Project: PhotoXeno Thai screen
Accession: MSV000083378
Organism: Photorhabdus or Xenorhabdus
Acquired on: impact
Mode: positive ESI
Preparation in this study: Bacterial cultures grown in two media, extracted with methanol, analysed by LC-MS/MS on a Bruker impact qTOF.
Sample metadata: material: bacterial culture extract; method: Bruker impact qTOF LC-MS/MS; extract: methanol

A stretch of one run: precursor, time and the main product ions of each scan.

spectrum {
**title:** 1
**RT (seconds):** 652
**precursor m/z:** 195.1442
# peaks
98.059[741] 100.074[208] 104.056[156] 107.048[217] 112.026[127] 120.089[141] 121.040[208] 124.111[562] 135.043[212] 136.051[127]
149.104[113] 150.125[109] 150.913[156] 151.122[132] 153.066[222] 154.072[1000] 154.992[141] 157.002[132] 167.068[118] 169.820[132]
189.070[146] 191.084[156]
}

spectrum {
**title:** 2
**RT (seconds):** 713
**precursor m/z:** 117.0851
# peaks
106.681[1000]
}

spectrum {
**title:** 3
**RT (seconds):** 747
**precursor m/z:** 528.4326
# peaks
97.099[31] 102.066[66] 124.080[43] 126.054[57] 133.085[67] 177.112[23] 187.143[30] 195.113[68] 211.144[79] 239.139[296]
240.143[41] 254.284[1000] 255.287[173] 257.151[33] 272.295[968] 273.298[164] 367.368[65] 385.378[365] 386.382[87] 466.400[24]
510.428[71] 511.429[30]
}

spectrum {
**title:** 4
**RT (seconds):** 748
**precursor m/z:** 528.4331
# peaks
97.100[30] 102.066[68] 117.090[37] 124.080[59] 126.054[52] 133.085[104] 146.093[46] 177.112[30] 195.113[88] 211.144[109]
239.139[351] 240.142[37] 254.284[904] 255.288[123] 257.149[62] 272.294[1000] 273.298[194] 282.279[33] 367.367[93] 385.378[398]
386.381[83] 510.426[78]
}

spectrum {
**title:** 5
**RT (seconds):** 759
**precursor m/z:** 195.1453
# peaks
96.080[68] 96.936[85] 97.037[90] 98.058[1000] 105.068[113] 107.047[294] 112.030[90] 116.987[175] 124.093[73] 124.109[73]
126.846[73] 135.043[90] 136.963[130] 137.060[130] 153.068[220] 154.071[158] 154.092[102] 155.079[68] 169.132[198] 170.139[136]
189.072[147] 191.090[90]
}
